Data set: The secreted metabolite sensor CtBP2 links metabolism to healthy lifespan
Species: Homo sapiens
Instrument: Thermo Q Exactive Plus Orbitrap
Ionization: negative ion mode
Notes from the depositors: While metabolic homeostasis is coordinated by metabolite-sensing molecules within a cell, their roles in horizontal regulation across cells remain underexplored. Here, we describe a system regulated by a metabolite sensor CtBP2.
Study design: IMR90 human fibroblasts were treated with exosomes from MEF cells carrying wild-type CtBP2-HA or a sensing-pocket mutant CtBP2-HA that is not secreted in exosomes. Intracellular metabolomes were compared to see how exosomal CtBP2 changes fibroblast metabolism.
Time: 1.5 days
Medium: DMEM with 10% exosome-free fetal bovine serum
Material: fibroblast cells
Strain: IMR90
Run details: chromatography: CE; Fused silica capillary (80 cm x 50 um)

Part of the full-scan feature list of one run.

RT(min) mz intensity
8.43 423.161 5.2e3
8.44 345.105 8.9e3
8.44 494.098 5.7e3
8.45 176.936 3.3e4
8.45 279.098 9.6e3
8.46 273.038 1.0e4
8.47 94.981 4.6e4
8.47 115.040 7.2e3
8.48 301.121 5.5e3
8.49 421.005 3.1e5
8.49 280.023 7.5e4
8.49 518.982 7.3e4
8.49 616.959 4.6e4
8.49 647.064 2.0e4
8.49 714.935 1.9e4
8.49 76.970 1.6e4
8.49 161.010 8.5e3
8.49 843.019 8.0e3
8.49 345.010 5.1e3
8.49 324.025 5.0e3
8.49 745.040 1.4e4
8.49 442.987 6.0e3
8.49 812.913 5.0e3
8.49 836.859 5.0e3
8.51 75.561 1.9e4
8.52 322.044 8.2e3
8.53 76.970 1.7e4
8.53 274.104 1.2e4
8.53 171.012 9.7e3
8.54 108.996 3.4e4
8.54 217.083 5.2e3
8.55 377.033 3.6e4
8.55 755.074 1.5e4
8.55 853.052 5.7e3
8.56 650.929 7.7e3
8.56 259.022 2.0e5
8.56 356.999 5.7e4
8.56 108.996 3.9e4
8.56 454.976 2.8e4
8.56 552.952 1.7e4
8.57 359.015 1.0e4
8.57 98.974 8.2e3
8.58 261.038 3.8e4
8.59 108.996 3.6e4
8.60 233.078 6.7e4
8.60 331.055 1.1e4
8.60 121.029 7.9e3
8.60 429.031 6.1e3
8.61 527.008 5.0e3
8.62 412.882 8.6e3
8.62 365.520 6.2e3
8.62 87.045 6.1e3
8.62 108.996 3.9e4
8.64 75.561 1.8e4
8.64 187.007 1.4e4
8.64 510.858 6.8e3
8.67 174.947 4.4e4
8.68 176.936 3.8e4
8.68 610.799 3.0e4
8.69 334.879 1.6e4
8.71 408.011 4.8e3
8.72 158.925 1.1e4
8.73 194.946 2.5e5
8.73 94.981 5.1e4
8.73 512.822 2.3e4
8.73 236.902 1.3e4
8.74 76.970 2.1e4
8.74 445.556 5.2e3
8.75 154.947 5.3e3
8.75 608.835 5.2e3
8.77 203.067 1.2e4
8.78 534.020 5.6e3
8.79 552.952 7.6e3
8.80 338.066 6.9e4
8.80 426.012 3.5e4
8.80 168.529 9.3e3
8.81 259.022 9.9e4
8.81 436.043 7.7e3
8.81 356.999 2.1e4
8.81 454.976 1.5e4
8.82 76.970 1.6e4
8.83 94.981 5.1e4
8.83 108.996 3.7e4
8.84 247.093 1.2e4
8.86 115.040 1.4e4
8.86 307.112 1.3e4
8.86 684.830 5.2e3
8.87 233.078 6.0e3
8.87 351.102 5.7e3
8.87 449.078 5.6e3
8.91 488.877 3.4e4
8.91 76.970 1.9e4
8.93 414.845 7.2e3
8.94 259.022 4.8e4
8.94 94.981 4.6e4
8.94 356.999 8.1e3
8.94 454.976 6.6e3
8.94 96.972 5.1e3
8.96 432.856 1.0e4
8.97 94.981 4.8e4
8.97 155.002 1.4e4
8.97 261.038 1.1e4
8.97 302.099 9.6e3
9.00 108.996 3.6e4
9.00 105.019 9.3e3
9.00 390.900 7.1e4
9.00 174.947 3.6e4
9.00 584.072 2.1e4
9.00 586.854 2.0e4
9.00 158.925 1.2e4
9.00 98.974 8.4e3
9.01 356.721 9.0e3
9.02 535.084 8.3e4
9.02 356.387 3.2e4
9.02 535.585 2.6e4
9.02 267.038 1.8e4
9.02 633.061 1.4e4
9.02 267.289 7.8e3
9.03 584.574 1.1e4
9.05 254.913 6.2e3
9.06 231.027 9.4e3
9.07 176.936 4.0e4
9.07 152.002 1.1e4
9.07 233.078 7.2e3
9.08 352.890 5.6e3
9.09 555.994 5.5e3
9.10 354.061 5.2e3
9.12 356.999 7.7e3
9.13 259.022 3.1e4
9.13 75.561 1.8e4
9.13 221.006 6.9e3
9.13 362.050 4.0e4
9.13 833.924 5.6e3
9.14 539.993 6.8e4
9.14 220.505 5.7e4
9.14 174.947 4.5e4
9.14 735.947 1.5e4
9.14 80.963 5.4e3
9.15 442.017 3.1e5
9.15 637.970 3.9e4
9.15 221.006 6.9e3
9.16 382.550 4.2e4
9.16 766.108 9.1e3
9.16 610.112 8.2e3
9.16 417.016 8.2e3
9.18 108.996 4.2e4
9.18 76.970 1.7e4
9.18 254.698 1.5e4
9.18 304.553 7.5e3
9.19 415.546 4.9e3
9.20 304.060 2.6e4
9.20 261.038 1.3e4
9.21 275.088 2.0e4
9.21 96.960 8.6e3
9.22 233.078 5.3e4
9.23 331.054 7.0e3
9.24 76.970 1.8e4
9.25 292.923 1.4e5
9.25 216.928 9.8e3
9.25 196.950 5.1e3
9.26 176.936 3.9e4
9.26 158.925 1.0e4
9.26 154.947 5.3e3
9.26 89.024 2.2e5
9.28 194.988 5.7e3
9.30 356.999 7.6e3
9.32 259.022 3.6e4
9.32 189.051 1.2e4
9.32 287.028 7.0e3
9.32 171.041 9.4e3
9.34 187.042 1.5e5
9.34 134.047 2.8e4
9.34 808.063 1.3e4
9.34 208.983 1.1e4
9.35 186.045 4.1e4
9.35 78.958 1.2e4
9.35 201.038 6.5e3
9.35 915.907 5.9e3
9.35 741.934 5.8e3
9.36 90.028 2.0e5
9.36 179.056 1.2e4
9.36 643.957 7.5e3
9.36 294.982 5.1e3
9.37 187.042 1.6e5
9.37 212.507 1.4e5
9.37 187.001 1.0e5
9.37 853.052 8.4e4
9.37 134.047 5.3e4
9.37 87.009 1.7e4
9.37 71.014 1.1e4
9.37 194.988 7.2e3
9.37 538.035 6.9e3
9.37 347.053 5.6e3
9.38 621.975 1.9e5
9.38 710.045 1.1e5
9.38 290.967 8.5e4
9.38 719.952 7.3e4
9.38 951.030 3.2e4
9.38 427.019 3.0e4
9.38 1049.005 2.1e4
9.38 213.009 1.6e4
9.38 85.029 7.9e3
9.38 309.506 7.7e3
9.38 444.972 7.0e3
9.38 448.004 7.0e3
9.38 230.986 6.4e3
9.38 106.507 6.2e3
9.38 328.037 6.0e3
9.38 884.479 5.4e3
9.38 115.021 4.9e3
9.39 817.929 1.5e4
9.39 545.980 1.3e4
9.39 203.067 9.2e3
9.39 302.065 5.8e3
9.39 98.974 7.3e3
9.39 297.153 5.0e3
9.39 342.511 5.0e3
9.40 76.970 1.6e4
9.40 743.997 5.2e3
9.41 122.976 6.9e3
9.42 75.561 2.0e4
9.43 158.925 1.2e4
9.44 108.996 3.8e4
9.44 380.543 1.5e4
9.44 414.845 6.6e3
9.44 510.859 6.2e3
9.45 610.799 2.8e4
9.45 73.029 1.6e4
9.45 326.988 5.3e3
9.46 229.012 1.2e4
9.48 174.947 4.2e4
9.50 113.024 1.1e4
9.50 601.008 5.0e3
9.51 289.010 2.5e5
9.51 402.994 9.8e4
9.51 289.511 3.9e4
9.51 200.994 3.8e4
9.51 677.003 3.6e4
9.51 323.028 3.1e4
9.51 76.970 1.7e4
9.51 175.025 1.4e4
9.51 192.337 1.2e4
9.51 872.958 5.9e3
9.51 359.989 2.3e4
9.51 774.981 2.3e4
9.51 970.936 5.0e3
9.52 75.561 1.9e4
9.55 556.002 2.7e4
9.55 219.062 1.3e4
9.55 423.161 6.1e3
9.56 253.050 1.1e4
9.56 409.145 6.5e3
9.58 328.080 6.8e3
9.58 684.830 5.3e3
9.58 230.103 4.0e4
9.58 76.970 2.0e4
9.58 96.960 9.0e3
9.58 314.905 6.9e3
9.58 241.093 5.6e3
9.58 555.994 5.2e3
9.59 186.113 7.6e3
9.60 98.974 8.3e3
9.60 352.890 6.0e3
9.61 390.900 7.0e4
9.61 94.981 5.4e4
9.61 108.996 4.0e4
9.61 586.854 2.0e4
9.61 342.516 8.1e3
9.61 254.913 6.0e3
9.62 488.877 3.2e4
9.62 178.972 5.3e3
9.62 608.835 5.1e3
9.63 412.882 7.3e3
9.64 174.947 4.1e4
9.64 76.970 1.8e4
9.64 334.879 1.5e4
9.64 194.988 5.1e3
9.65 176.936 3.9e4
9.65 512.822 2.2e4
9.65 201.017 6.3e3
9.66 432.856 8.5e3
9.67 444.972 5.2e3
9.68 261.072 3.3e4
9.68 842.061 9.0e3
9.69 744.082 4.0e4
9.69 372.040 2.7e4
9.69 76.970 1.7e4
9.70 371.538 1.3e5
9.70 359.049 5.5e3
9.70 158.925 1.0e4
9.71 75.561 1.9e4
9.76 913.891 1.1e4
9.77 256.236 7.6e3
9.77 864.903 7.4e3
9.77 260.989 3.5e4
9.77 76.970 1.8e4
9.77 320.461 8.5e3
9.77 1028.421 7.3e3
9.77 783.979 7.2e3
9.77 463.986 5.2e3
9.78 260.488 2.5e5
9.78 717.936 1.3e5
9.78 220.505 6.1e4
9.78 570.971 3.2e4
9.78 815.913 2.9e4
9.78 362.050 2.8e4
9.78 832.466 2.3e4
9.78 620.461 1.9e4
9.78 881.456 1.8e4
9.78 75.561 1.7e4
9.78 543.965 1.4e4
9.78 443.014 1.2e4
9.78 301.483 1.0e4
9.78 979.433 9.0e3
9.78 832.968 8.7e3
9.78 718.437 8.1e3
9.78 630.951 6.8e3
9.78 767.427 6.7e3
9.78 221.006 6.3e3
9.78 79.773 5.5e3
9.79 668.948 4.5e4
9.79 930.444 2.2e4
9.79 783.479 1.7e4
9.79 641.941 1.4e4
9.79 669.449 1.3e4
9.79 881.957 7.8e3
9.80 766.925 1.9e4
9.80 330.059 7.7e3
9.80 271.473 7.1e3
9.80 571.473 5.8e3
9.81 200.502 1.6e4
9.82 402.010 1.5e5
9.82 499.987 3.4e4
9.82 322.044 2.0e4
9.82 597.964 1.2e4
9.82 158.925 8.9e3
9.82 739.918 6.8e3
9.82 608.962 6.3e3
9.82 772.481 5.4e3
9.83 695.941 6.1e3
9.83 246.017 5.3e3
9.84 176.936 3.7e4
9.84 98.974 7.8e3
9.85 94.980 4.8e4
9.85 76.970 1.8e4
9.85 154.947 5.2e3
9.86 75.561 2.0e4
9.86 96.960 8.2e3
9.86 510.858 5.8e3
9.87 488.877 2.8e4
9.87 556.002 1.7e4
9.88 257.078 1.1e4
9.88 432.856 7.2e3
9.88 412.882 5.9e3
9.89 174.947 4.0e4
9.89 610.799 2.5e4
9.89 512.822 1.9e4
9.89 76.970 1.7e4
9.89 586.854 1.6e4
9.89 334.879 1.3e4
9.89 414.845 5.8e3
9.94 598.948 4.5e4
9.94 897.897 1.0e4
9.95 500.971 8.1e4
9.95 200.994 3.5e4
9.95 323.028 3.4e4
9.95 77.996 4.9e3
9.96 359.989 1.3e4
9.96 909.990 1.1e4
9.97 799.919 3.4e4
9.97 158.925 1.8e4
9.97 848.908 5.9e3
9.98 723.923 1.2e4
9.98 77.996 7.1e3
9.99 1004.931 5.6e3
10.00 1004.429 1.3e4
10.01 312.463 9.6e3
10.01 505.956 8.8e3
10.01 907.954 6.6e3
10.02 907.454 1.9e4
10.02 426.006 1.9e4
10.02 293.486 1.8e4
10.02 955.942 1.5e4
10.02 505.873 9.9e3
10.02 606.972 9.3e3
10.02 89.832 6.8e3
10.02 172.098 5.8e3
10.02 216.087 3.6e4
10.02 78.960 9.7e3
10.02 408.004 9.6e3
10.02 301.474 8.2e3
10.02 238.890 7.7e3
10.02 426.001 7.2e3
10.02 763.410 7.0e3
10.02 252.530 6.0e3
10.03 527.970 4.2e4
10.03 819.463 1.4e4
10.03 392.903 7.7e3
10.04 808.474 2.7e5
10.04 604.969 1.4e5
